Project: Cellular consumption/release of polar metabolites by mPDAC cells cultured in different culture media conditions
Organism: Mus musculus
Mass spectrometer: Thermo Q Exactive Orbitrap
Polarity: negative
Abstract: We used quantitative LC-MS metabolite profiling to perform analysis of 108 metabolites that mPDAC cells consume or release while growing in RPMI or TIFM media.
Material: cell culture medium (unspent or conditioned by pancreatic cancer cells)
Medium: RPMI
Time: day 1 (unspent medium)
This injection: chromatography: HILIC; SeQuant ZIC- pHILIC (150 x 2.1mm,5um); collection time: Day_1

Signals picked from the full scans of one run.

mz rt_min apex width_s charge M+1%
315.851 13.80 4.3e4 21 - -
209.069 13.80 2.7e4 24 - -
159.068 13.80 2.1e4 96 - -
127.012 13.80 1.9e4 43 - -
562.861 13.82 3.8e4 38 - -
277.933 13.82 1.8e4 87 - -
523.370 13.82 1.8e4 34 - -
173.047 13.82 1.8e4 33 - -
292.894 13.84 1.4e5 89 - -
240.873 13.84 1.2e5 45 - -
194.941 13.84 3.8e4 65 - -
143.072 13.84 2.2e4 28 - -
237.873 13.86 8.6e4 43 - -
288.911 13.86 7.9e4 56 - -
172.951 13.86 6.2e4 44 - -
172.971 13.86 5.1e4 12 - -
131.995 13.86 3.1e4 31 - -
317.851 13.86 2.7e4 28 - -
253.885 13.86 2.3e4 71 - -
260.931 13.86 2.0e4 23 - -
140.979 13.86 1.8e4 35 - -
318.851 13.88 5.7e4 31 - -
172.966 13.88 5.5e4 22 - -
242.875 13.88 5.2e4 40 - -
330.864 13.88 5.2e4 55 - -
239.873 13.88 4.9e4 27 - -
364.892 13.88 3.0e4 41 - -
172.949 13.88 2.8e4 45 - -
294.182 13.88 2.0e4 47 - -
423.934 13.90 1.7e4 39 - -
312.852 13.92 3.6e4 28 - -
391.911 13.92 2.8e4 43 - -
320.853 13.92 2.4e4 25 - -
313.933 13.94 1.6e5 57 - -
159.476 13.94 1.8e4 68 - -
166.959 13.96 8.0e4 95 - -
234.874 13.96 7.5e4 41 - -
236.872 13.96 5.4e4 28 - -
104.004 13.96 3.2e4 8 - -
238.872 13.98 8.9e4 33 - -
172.971 13.98 5.5e4 8 - -
325.086 13.98 5.3e4 19 - -
357.029 13.98 2.6e4 17 - -
215.965 13.98 2.1e4 12 - -
187.063 13.98 1.8e4 33 - -
638.127 14.00 3.2e4 42 - -
233.926 14.02 2.1e5 97 - -
234.923 14.02 1.4e5 97 - -
291.057 14.02 2.0e4 20 - -
292.202 14.02 1.9e4 37 - -
94.993 14.04 1.0e5 6 - -
122.968 14.04 7.7e4 95 - -
155.948 14.04 7.3e4 49 - -
236.955 14.04 5.6e4 60 - -
241.088 14.04 3.1e4 25 - -
125.901 14.04 2.2e4 34 - -
397.044 14.06 6.5e4 20 1 21
184.969 14.06 4.8e4 99 - -
229.082 14.06 4.0e4 22 - -
408.668 14.06 2.6e4 92 - -
638.116 14.08 2.9e4 14 - -
340.998 14.08 2.0e4 10 - -
151.119 14.10 1.6e5 19 - -
331.002 14.10 2.4e4 31 - -
104.004 14.10 2.3e4 6 - -
297.919 14.10 2.0e4 23 - -
172.983 14.10 1.9e4 29 - -
146.103 14.12 1.0e5 18 - -
313.188 14.12 3.8e4 18 - -
200.953 14.12 2.2e4 28 - -
668.139 14.12 2.2e4 6 - -
204.915 14.12 2.1e4 91 - -
162.895 14.12 1.7e4 35 - -
172.971 14.14 5.5e4 12 - -
185.092 14.14 4.7e4 20 - -
335.048 14.14 1.8e4 6 - -
172.967 14.16 7.1e4 19 - -
91.031 14.16 3.3e4 16 - -
133.925 14.16 2.5e4 8 - -
157.052 14.16 2.3e4 76 - -
104.004 14.16 2.2e4 5 - -
94.993 14.18 1.3e5 7 - -
188.941 14.18 9.7e4 97 - -
314.888 14.18 2.7e4 36 - -
865.179 14.18 2.0e4 6 - -
523.382 14.18 1.9e4 36 - -
94.978 14.20 9.0e4 7 - -
237.952 14.20 4.6e4 43 - -
139.977 14.20 1.9e4 42 - -
210.974 14.22 1.7e4 23 - -
250.949 14.24 4.0e4 42 - -
159.530 14.24 3.5e4 17 - -
314.933 14.24 2.8e4 40 - -
172.971 14.26 6.6e4 7 - -
293.893 14.26 3.2e4 88 - -
175.963 14.26 1.9e4 70 - -
360.891 14.26 1.8e4 13 - -
159.589 14.26 1.8e4 22 - -
364.892 14.28 2.3e4 13 - -
211.933 14.28 2.2e4 13 - -
137.941 14.28 2.0e4 16 - -
315.930 14.28 1.8e4 51 - -
484.883 14.30 3.8e4 10 - -
196.912 14.30 3.5e4 17 - -
343.066 14.30 2.2e4 50 - -
428.840 14.30 1.8e4 11 - -
118.928 14.30 1.7e4 32 - -
196.905 14.32 7.4e4 17 - -
172.971 14.32 6.3e4 5 - -
335.032 14.32 2.2e4 8 - -
368.874 14.32 1.9e4 18 - -
209.011 14.32 1.8e4 11 - -
362.061 14.32 1.8e4 10 - -
137.037 14.32 1.8e4 97 - -
99.009 14.32 1.7e4 17 - -
273.885 14.34 5.5e4 26 - -
350.863 14.34 5.3e4 17 1 34
159.534 14.34 3.5e4 13 - -
114.935 14.34 2.8e4 18 - -
159.475 14.34 1.7e4 35 - -
94.994 14.36 1.1e5 8 - -
274.882 14.36 5.0e4 16 - -
290.896 14.36 4.7e4 24 - -
159.537 14.36 2.9e4 11 - -
270.891 14.36 2.2e4 13 - -
117.930 14.38 6.1e4 26 - -
392.866 14.38 2.3e4 41 - -
662.404 14.38 2.1e4 41 - -
234.930 14.42 2.9e4 54 - -
138.021 14.42 1.9e4 43 - -
94.994 14.46 1.5e5 11 - -
553.859 14.46 1.9e4 7 - -
159.591 14.46 1.9e4 30 - -
74.994 14.48 1.9e4 57 - -
350.363 14.48 1.9e4 20 - -
409.201 14.50 2.8e4 12 - -
94.922 14.50 2.5e4 13 - -
159.531 14.52 3.6e4 10 - -
196.091 14.52 3.5e4 27 - -
271.083 14.52 2.5e4 30 - -
95.041 14.52 2.5e4 5 - -
523.371 14.52 1.9e4 10 - -
384.525 14.52 1.8e4 11 - -
173.097 14.54 9.4e4 11 - -
279.071 14.54 4.4e4 39 - -
173.095 14.54 4.0e4 14 - -
104.004 14.54 2.8e4 7 - -
373.069 14.54 2.4e4 36 - -
114.020 14.54 2.2e4 107 - -
156.068 14.54 2.0e4 84 - -
347.072 14.58 3.9e4 27 - -
103.016 14.58 2.9e4 84 - -
142.052 14.58 2.1e4 30 - -
140.036 14.58 1.7e4 13 - -
543.313 14.60 7.0e4 18 - -
293.065 14.60 2.6e4 36 - -
94.993 14.62 1.3e5 4 - -
527.351 14.62 1.0e5 17 1 19
178.123 14.62 9.6e4 21 - -
257.088 14.62 7.9e4 33 - -
695.447 14.62 6.7e4 15 - -
565.297 14.62 4.4e4 19 - -
115.004 14.62 4.4e4 36 - -
159.532 14.62 4.2e4 24 - -
549.332 14.62 3.0e4 19 - -
739.409 14.62 2.5e4 15 - -
118.052 14.62 2.3e4 25 - -
83.037 14.62 2.2e4 71 - -
160.083 14.62 1.8e4 11 - -
586.767 14.62 1.8e4 20 - -
340.992 14.62 1.7e4 15 - -
174.103 14.64 1.7e5 21 1 9
136.100 14.64 1.5e5 19 - -
156.079 14.64 1.1e5 23 - -
375.221 14.64 6.9e4 23 - -
391.183 14.64 6.4e4 26 - -
717.428 14.64 3.8e4 14 1 41
589.353 14.64 3.3e4 15 - -
533.372 14.64 3.1e4 6 - -
251.096 14.64 3.0e4 19 - -
571.316 14.64 2.8e4 17 - -
229.064 14.64 2.7e4 21 - -
97.041 14.64 1.8e4 51 - -
369.201 14.66 2.0e5 24 1 14
169.100 14.66 1.3e5 25 1 9
353.239 14.66 1.1e5 18 - -
583.333 14.66 7.1e4 15 1 25
701.467 14.66 5.2e4 11 - -
178.061 14.66 3.4e4 26 - -
104.004 14.66 3.3e4 8 - -
409.733 14.66 2.7e4 15 - -
284.270 14.66 1.9e4 20 - -
154.063 14.68 4.1e4 29 - -
180.123 14.68 3.6e4 17 - -
723.447 14.68 3.0e4 14 - -
94.972 14.70 4.0e4 21 - -
173.083 14.70 3.8e4 11 - -
173.126 14.70 3.5e4 8 - -
696.448 14.70 2.5e4 15 - -
213.086 14.70 1.8e4 29 - -
523.382 14.72 1.9e4 25 - -
587.278 14.72 1.8e4 21 - -
173.114 14.74 9.2e4 13 - -
865.175 14.74 2.2e4 21 - -
544.315 14.74 1.7e4 18 - -
110.026 14.74 1.7e4 68 - -
201.108 14.76 6.7e4 29 - -
221.156 14.76 2.4e4 44 - -
163.989 14.76 2.4e4 24 - -
485.029 14.76 2.2e4 18 - -
453.183 14.76 2.2e4 25 - -
553.873 14.76 2.2e4 8 - -
423.931 14.76 1.7e4 18 - -
94.978 14.78 8.0e4 6 - -
475.165 14.78 2.7e4 32 - -
94.922 14.78 2.3e4 7 - -
121.030 14.78 2.3e4 39 - -
397.203 14.78 2.1e4 29 - -
119.036 14.78 1.8e4 11 - -
94.994 14.80 1.6e5 14 - -
95.041 14.80 2.1e4 8 - -
159.592 14.80 1.9e4 19 - -
172.967 14.82 5.4e4 13 - -
662.403 14.82 2.2e4 25 - -
235.080 14.84 7.3e4 24 - -
172.951 14.84 6.8e4 14 - -
172.971 14.88 7.8e4 32 - -
104.004 14.88 3.4e4 26 - -
341.045 14.88 2.3e4 20 - -
753.670 14.88 2.0e4 15 - -
136.937 14.90 3.7e4 37 - -
277.966 14.90 2.6e4 42 - -
172.935 14.90 2.0e4 21 - -
172.980 14.90 1.9e4 29 - -
235.923 14.90 1.7e4 32 - -
301.053 14.92 3.9e4 23 - -
408.668 14.92 2.0e4 23 - -
94.979 14.94 9.3e4 76 - -
115.004 14.94 4.4e4 8 - -
118.010 14.94 2.5e4 17 - -
172.952 14.96 7.5e4 29 - -
638.128 14.96 3.1e4 27 - -
335.031 14.96 2.5e4 11 - -
172.939 14.96 1.9e4 30 - -
159.591 14.96 1.9e4 83 - -
94.978 15.00 1.0e5 13 - -
314.933 15.00 2.5e4 19 - -
94.973 15.02 3.3e4 14 - -
87.046 15.02 2.3e4 165 - -
159.474 15.02 2.0e4 42 - -
227.131 15.02 1.8e4 42 - -
194.898 15.04 3.7e4 13 - -
94.990 15.04 3.6e4 15 - -
172.983 15.04 1.9e4 33 - -
159.535 15.06 3.4e4 19 - -
172.993 15.06 1.8e4 14 - -
364.892 15.06 1.7e4 16 - -
143.072 15.08 2.1e4 43 - -
391.911 15.08 2.0e4 19 - -
112.041 15.08 1.9e4 101 - -
294.891 15.10 2.3e4 78 - -
154.089 15.12 2.2e4 29 - -
423.931 15.14 1.7e4 11 - -
290.896 15.16 1.6e5 50 - -
143.917 15.16 4.9e4 52 - -
194.898 15.16 4.4e4 17 - -
239.873 15.16 1.8e4 23 - -
335.063 15.16 1.8e4 8 - -
94.994 15.18 1.4e5 5 - -
523.371 15.18 2.0e4 24 - -
159.531 15.20 3.7e4 6 - -
315.851 15.20 2.1e4 25 - -
172.967 15.22 4.5e4 12 - -
103.702 15.22 2.1e4 8 - -
115.004 15.24 4.4e4 22 - -
312.852 15.24 2.5e4 86 - -
241.967 15.24 1.7e4 31 - -
194.915 15.28 3.8e4 52 - -
134.962 15.28 1.9e4 61 - -
114.935 15.30 9.3e4 53 - -
270.891 15.30 6.9e4 43 - -
99.926 15.30 2.8e4 16 - -
188.418 15.30 1.7e4 194 - -
194.899 15.32 4.6e4 20 - -
94.978 15.34 8.9e4 11 - -
118.928 15.34 7.3e4 48 - -
194.917 15.34 5.5e4 48 - -
446.852 15.34 4.3e4 28 - -
176.896 15.34 3.8e4 31 - -
553.832 15.34 2.3e4 6 - -
428.841 15.36 5.5e4 35 - -
115.922 15.36 2.5e4 23 - -
211.099 15.36 1.9e4 176 - -
274.882 15.38 1.2e5 55 - -
115.004 15.38 3.7e4 5 - -
159.893 15.38 1.9e4 13 - -
87.317 15.38 1.7e4 37 - -
133.993 15.38 1.7e4 20 - -
368.874 15.40 6.3e4 46 1 39
291.896 15.40 3.9e4 47 - -
492.561 15.40 2.0e4 63 - -
204.915 15.40 2.0e4 29 - -
100.005 15.40 1.9e4 17 - -
133.925 15.40 1.8e4 79 - -
193.913 15.40 1.8e4 40 - -
231.008 15.40 1.8e4 32 - -
553.874 15.42 2.4e4 8 - -
224.918 15.42 2.3e4 25 - -
429.841 15.42 2.0e4 23 - -
194.900 15.44 4.3e4 16 - -
78.967 15.44 2.0e4 23 - -
94.994 15.46 1.6e5 19 - -
424.059 15.46 3.0e4 8 - -
865.175 15.46 2.3e4 16 - -
200.988 15.46 1.8e4 29 - -
115.004 15.48 3.3e4 13 - -
275.882 15.48 2.6e4 23 - -
112.938 15.50 7.3e4 18 - -
124.041 15.50 2.0e4 16 - -
335.063 15.52 2.3e4 10 - -
159.068 15.52 1.7e4 52 - -
448.848 15.54 2.0e4 15 - -
140.979 15.56 2.5e4 57 - -
350.359 15.58 2.2e4 40 - -
87.316 15.58 1.7e4 6 - -
74.994 15.60 2.0e4 11 - -
753.663 15.60 1.8e4 12 - -
172.952 15.62 4.9e4 51 - -
424.023 15.62 2.8e4 10 - -
274.890 15.62 1.9e4 55 - -
139.977 15.62 1.7e4 17 - -
553.819 15.64 2.2e4 6 - -
260.931 15.64 2.2e4 24 - -
146.047 15.64 1.8e4 24 - -
340.996 15.66 1.9e4 13 - -
115.005 15.68 4.8e4 8 - -
159.534 15.68 3.8e4 28 - -
138.020 15.68 2.1e4 11 - -
523.372 15.72 1.8e4 7 - -
87.046 15.76 1.9e4 16 - -
194.898 15.80 2.6e4 7 - -
104.004 15.82 3.5e4 68 - -
467.144 15.82 2.0e4 53 - -
133.993 15.82 1.8e4 9 - -
335.067 15.84 2.3e4 8 - -
553.880 15.84 2.1e4 7 - -
95.985 15.84 2.0e4 18 - -
474.845 15.84 1.8e4 10 - -
86.025 15.86 1.8e4 15 - -
238.894 15.88 1.8e5 21 - -
94.993 15.88 1.8e5 9 - -
194.899 15.90 2.8e4 11 - -
282.858 15.90 1.7e4 13 - -
316.850 15.92 2.0e4 65 - -
350.363 15.92 1.9e4 24 - -
94.973 15.94 5.2e4 5 - -
115.004 15.94 3.5e4 10 - -
252.926 15.94 2.8e4 16 - -
158.927 15.94 2.2e4 17 - -
412.095 15.94 1.9e4 66 - -
318.861 15.96 5.0e4 15 - -
260.875 15.96 3.7e4 18 - -
159.534 15.96 3.3e4 6 - -
174.948 15.96 3.0e4 51 - -
662.397 15.96 2.3e4 44 - -
376.862 15.96 2.2e4 33 - -
242.875 15.96 2.0e4 57 - -
143.072 15.96 1.8e4 26 - -
83.037 15.96 1.7e4 67 - -
94.994 15.98 2.0e5 11 - -
159.473 15.98 1.8e4 35 - -
114.021 15.98 1.8e4 29 - -
325.187 15.98 1.7e4 66 - -
424.030 16.00 2.7e4 9 - -
212.930 16.00 1.8e4 34 - -
159.592 16.04 1.7e4 15 - -
192.025 16.07 2.2e4 63 - -
391.911 16.07 1.8e4 33 - -
137.988 16.07 1.7e4 12 - -
865.165 16.09 2.0e4 15 - -
398.828 16.09 1.7e4 24 - -
159.475 16.11 1.8e4 13 - -
138.021 16.13 1.7e4 34 - -
553.882 16.15 2.4e4 6 - -
489.070 16.15 2.0e4 53 - -
94.994 16.17 1.9e5 6 - -
236.872 16.17 2.0e4 80 - -
424.073 16.17 1.8e4 7 - -
94.978 16.19 9.1e4 19 - -
172.952 16.19 4.6e4 41 - -
133.993 16.19 1.8e4 15 - -
133.925 16.21 1.7e4 16 - -
123.990 16.21 1.7e4 15 - -
564.859 16.25 2.2e4 22 - -
865.182 16.25 2.0e4 28 - -
134.987 16.27 1.8e4 11 - -
172.967 16.29 3.6e4 12 - -
424.036 16.29 2.9e4 6 - -
129.040 16.33 2.2e4 23 - -
